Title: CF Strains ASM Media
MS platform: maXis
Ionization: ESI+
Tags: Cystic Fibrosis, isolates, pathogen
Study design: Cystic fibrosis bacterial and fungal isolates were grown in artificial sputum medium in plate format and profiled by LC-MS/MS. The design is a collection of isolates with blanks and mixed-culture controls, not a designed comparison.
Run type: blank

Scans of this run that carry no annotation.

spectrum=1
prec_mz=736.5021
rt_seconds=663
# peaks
> 184.073=49
> 237.074=26
> 239.094=100
> 240.094=26
> 257.101=42
> 308.150=27
> 562.344=21
> 733.484=43
> 734.493=23
> 736.497=82
//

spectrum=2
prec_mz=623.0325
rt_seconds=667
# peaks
> 181.047=22
> 393.965=24
> 413.976=25
> 455.987=24
> 475.999=33
> 477.990=22
> 540.004=87
> 541.008=23
> 620.366=22
> 623.033=100
//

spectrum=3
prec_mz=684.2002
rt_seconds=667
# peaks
> 149.046=35
> 225.043=42
> 239.094=35
> 341.022=36
> 355.065=49
> 359.026=52
> 361.032=27
> 429.091=100
> 430.087=31
> 431.088=30
//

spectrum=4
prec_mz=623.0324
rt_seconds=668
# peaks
> 125.987=29
> 393.970=27
> 413.980=31
> 475.990=31
> 477.992=46
> 540.008=100
> 558.016=45
> 620.375=25
> 621.373=23
> 623.033=100
//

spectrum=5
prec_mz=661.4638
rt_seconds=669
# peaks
> 144.085=16
> 264.268=25
> 274.956=18
> 477.326=17
> 489.318=21
> 549.342=15
> 621.403=20
> 658.500=21
> 659.573=23
> 661.464=100
//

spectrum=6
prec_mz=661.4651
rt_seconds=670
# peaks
> 87.042=13
> 208.131=20
> 217.119=14
> 306.124=15
> 335.188=14
> 477.310=15
> 507.311=21
> 549.334=15
> 550.357=14
> 661.465=100
//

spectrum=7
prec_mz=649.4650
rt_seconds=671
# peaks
> 211.060=11
> 213.073=24
> 264.268=17
> 475.302=11
> 535.325=22
> 537.338=9
> 587.424=11
> 589.443=25
> 647.448=79
> 649.465=100
//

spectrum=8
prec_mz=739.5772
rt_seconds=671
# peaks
> 288.122=10
> 308.148=100
> 309.150=30
> 324.146=11
> 326.163=17
> 420.272=9
> 630.394=10
> 684.518=13
> 735.457=21
> 736.442=17
//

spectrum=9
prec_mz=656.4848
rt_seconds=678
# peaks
> 183.212=11
> 225.075=15
> 264.124=26
> 398.356=11
> 432.236=31
> 478.321=18
> 544.356=17
> 545.362=19
> 546.371=16
> 656.487=100
//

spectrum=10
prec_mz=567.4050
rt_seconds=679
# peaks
> 277.212=21
> 281.297=33
> 282.278=100
> 283.283=19
> 309.325=23
> 310.309=49
> 311.313=24
> 313.180=20
> 327.196=20
> 328.339=20
//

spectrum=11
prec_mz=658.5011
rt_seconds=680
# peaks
> 225.075=16
> 243.082=6
> 320.109=6
> 432.235=8
> 544.362=28
> 545.361=8
> 546.380=24
> 547.381=6
> 656.485=60
> 658.501=100
//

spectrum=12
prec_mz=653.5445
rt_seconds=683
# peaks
> 190.132=31
> 192.140=37
> 225.074=23
> 262.108=36
> 264.123=100
> 265.127=28
> 280.110=30
> 282.133=38
> 544.362=61
> 651.410=19
//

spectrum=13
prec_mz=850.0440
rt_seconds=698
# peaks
> 261.173=6
> 291.127=9
> 346.154=8
> 361.197=7
> 366.151=7
> 808.001=100
> 808.098=11
> 808.148=9
> 809.009=12
> 811.996=7
//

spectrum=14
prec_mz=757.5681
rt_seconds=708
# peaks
> 149.044=14
> 184.072=17
> 221.083=14
> 239.091=16
> 285.010=15
> 299.064=19
> 323.121=12
> 359.034=21
> 697.476=14
> 757.563=100
//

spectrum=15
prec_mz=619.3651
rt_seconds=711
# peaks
> 287.949=22
> 289.170=22
> 393.971=41
> 455.993=25
> 475.986=21
> 477.989=40
> 540.007=66
> 541.002=26
> 558.026=23
> 619.365=100
//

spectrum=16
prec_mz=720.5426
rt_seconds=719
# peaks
> 117.095=12
> 206.132=13
> 324.144=16
> 496.289=18
> 497.279=34
> 608.413=34
> 609.421=16
> 610.295=13
> 660.524=18
> 720.542=100
//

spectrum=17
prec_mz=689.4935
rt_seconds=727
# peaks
> 80.945=14
> 89.060=13
> 163.004=15
> 390.932=14
> 577.371=29
> 578.390=18
> 608.857=14
> 685.581=17
> 686.442=16
> 689.497=100
//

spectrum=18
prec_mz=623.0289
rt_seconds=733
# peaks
> 107.976=20
> 373.968=20
> 455.991=25
> 477.988=33
> 495.998=19
> 540.004=98
> 558.013=23
> 620.366=22
> 621.396=25
> 623.031=100
//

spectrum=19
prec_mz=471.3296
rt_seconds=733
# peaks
> 147.045=12
> 155.067=12
> 159.962=13
> 176.030=11
> 200.784=12
> 241.212=13
> 339.203=11
> 454.442=14
> 469.313=11
> 471.327=100
//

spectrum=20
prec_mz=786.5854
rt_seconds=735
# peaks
> 87.044=13
> 183.024=11
> 184.072=20
> 226.956=11
> 246.153=17
> 255.153=11
> 354.174=12
> 748.956=14
> 784.562=15
> 786.581=100
//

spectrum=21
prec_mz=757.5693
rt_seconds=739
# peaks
> 146.987=19
> 175.132=16
> 184.074=13
> 200.123=13
> 201.125=17
> 261.183=18
> 443.830=13
> 592.976=14
> 690.524=14
> 757.574=100
//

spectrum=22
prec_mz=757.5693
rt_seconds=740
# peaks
> 146.983=14
> 148.069=14
> 149.040=13
> 222.982=16
> 225.044=13
> 242.007=14
> 380.160=15
> 429.094=23
> 699.486=14
> 757.568=100
//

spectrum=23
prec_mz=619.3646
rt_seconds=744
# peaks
> 284.308=19
> 331.957=18
> 333.949=29
> 427.155=18
> 475.993=28
> 477.981=34
> 540.007=100
> 558.013=26
> 573.355=27
> 619.366=67
//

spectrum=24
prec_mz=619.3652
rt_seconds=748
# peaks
> 150.917=30
> 239.094=29
> 331.958=30
> 373.964=36
> 415.976=48
> 475.994=30
> 477.994=28
> 540.006=100
> 616.157=39
> 619.369=96
//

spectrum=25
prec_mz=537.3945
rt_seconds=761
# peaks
> 139.151=13
> 173.076=13
> 216.932=13
> 264.268=100
> 265.272=30
> 282.280=60
> 299.313=28
> 312.304=14
> 465.785=13
> 537.394=75
//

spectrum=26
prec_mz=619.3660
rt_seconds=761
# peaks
> 212.143=21
> 331.958=21
> 394.963=24
> 475.989=27
> 477.987=42
> 540.008=98
> 558.014=50
> 616.587=25
> 617.476=28
> 619.368=100
//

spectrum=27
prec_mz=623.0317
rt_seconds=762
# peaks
> 89.991=25
> 146.000=27
> 339.321=26
> 351.963=44
> 475.992=48
> 477.993=36
> 537.385=42
> 540.002=100
> 558.019=43
> 623.036=83
//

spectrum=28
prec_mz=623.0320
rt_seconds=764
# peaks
> 116.951=32
> 252.929=36
> 352.937=31
> 393.973=48
> 455.988=38
> 475.995=31
> 477.993=56
> 540.004=93
> 558.017=71
> 623.029=100
//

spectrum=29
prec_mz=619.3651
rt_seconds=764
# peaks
> 101.987=29
> 170.964=23
> 243.019=20
> 331.954=36
> 415.968=32
> 477.992=25
> 540.005=50
> 573.371=41
> 617.493=19
> 619.366=100
//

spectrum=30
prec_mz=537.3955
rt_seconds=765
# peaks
> 235.248=2
> 252.275=1
> 257.279=1
> 264.267=6
> 282.281=2
> 289.163=1
> 369.206=2
> 447.447=1
> 511.686=2
> 537.395=100
//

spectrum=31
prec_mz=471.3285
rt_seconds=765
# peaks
> 120.082=9
> 135.112=14
> 296.083=13
> 334.813=11
> 427.261=9
> 468.413=9
> 468.800=15
> 469.390=9
> 469.446=10
> 471.333=100
//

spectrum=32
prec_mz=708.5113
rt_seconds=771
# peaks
> 350.157=14
> 495.267=33
> 496.262=27
> 551.328=100
> 552.332=32
> 607.392=68
> 608.390=47
> 663.458=77
> 664.456=41
> 665.462=14
//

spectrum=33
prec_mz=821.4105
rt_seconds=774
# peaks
> 157.095=7
> 203.133=15
> 218.149=10
> 229.141=9
> 647.778=9
> 685.440=100
> 685.561=10
> 686.440=44
> 687.436=8
> 694.506=8
//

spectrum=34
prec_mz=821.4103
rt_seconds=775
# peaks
> 158.117=13
> 158.157=17
> 229.142=18
> 229.181=15
> 334.127=12
> 645.317=12
> 648.416=13
> 685.437=100
> 686.438=44
> 702.307=15
//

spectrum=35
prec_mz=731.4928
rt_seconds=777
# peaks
> 608.391=4
> 673.837=3
> 685.427=13
> 686.438=95
> 686.547=4
> 687.442=100
> 688.444=25
> 689.446=9
> 727.462=4
> 728.465=3
//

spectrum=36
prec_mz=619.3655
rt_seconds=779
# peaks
> 331.957=41
> 393.972=40
> 476.001=37
> 476.013=41
> 477.992=34
> 540.006=78
> 541.009=42
> 558.037=43
> 573.354=31
> 619.367=100
//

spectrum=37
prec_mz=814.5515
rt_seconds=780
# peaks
> 81.031=19
> 150.106=25
> 150.127=16
> 200.120=16
> 229.138=16
> 252.872=16
> 272.204=23
> 685.434=100
> 686.439=61
> 810.485=16
//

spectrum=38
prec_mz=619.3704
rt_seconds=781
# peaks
> 269.937=20
> 334.934=16
> 353.959=22
> 366.437=17
> 391.990=19
> 475.992=31
> 478.004=21
> 540.011=40
> 558.019=35
> 619.371=100
//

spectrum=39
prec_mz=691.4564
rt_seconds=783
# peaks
> 225.942=16
> 272.175=13
> 355.129=13
> 551.325=14
> 607.388=32
> 663.448=14
> 685.430=20
> 687.445=35
> 688.442=100
> 689.435=31
//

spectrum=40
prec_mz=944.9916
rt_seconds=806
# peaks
> 171.112=27
> 510.890=23
> 569.213=25
> 622.021=25
> 622.677=29
> 707.947=30
> 721.520=26
> 795.534=27
> 860.705=23
> 945.000=100
//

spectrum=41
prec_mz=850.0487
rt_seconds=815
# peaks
> 246.901=9
> 254.927=9
> 345.928=12
> 368.345=9
> 626.860=10
> 711.866=11
> 784.103=11
> 808.001=100
> 809.008=38
> 809.101=16
//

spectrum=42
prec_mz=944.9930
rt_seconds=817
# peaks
> 120.084=96
> 281.901=80
> 357.244=86
> 542.825=80
> 622.016=97
> 667.904=100
> 759.589=87
> 805.183=93
> 829.896=79
> 885.953=83
//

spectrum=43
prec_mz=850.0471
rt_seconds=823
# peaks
> 83.020=12
> 478.503=8
> 557.940=11
> 652.388=11
> 737.925=9
> 756.940=9
> 801.769=9
> 808.001=100
> 809.010=27
> 850.050=9
//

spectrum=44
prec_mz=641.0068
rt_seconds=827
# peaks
> 293.206=80
> 313.929=80
> 333.207=84
> 440.836=99
> 453.891=97
> 535.537=81
> 545.863=90
> 549.250=93
> 554.995=100
> 611.768=87
//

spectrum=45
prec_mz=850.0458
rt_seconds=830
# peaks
> 227.126=16
> 327.229=12
> 334.944=14
> 531.093=16
> 590.799=13
> 633.282=13
> 676.005=12
> 808.002=100
> 808.293=15
> 809.004=20
//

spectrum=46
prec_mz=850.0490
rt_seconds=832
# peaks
> 326.323=10
> 608.355=9
> 608.865=9
> 622.028=12
> 636.167=11
> 648.794=9
> 658.623=8
> 712.015=11
> 807.996=100
> 809.013=24
//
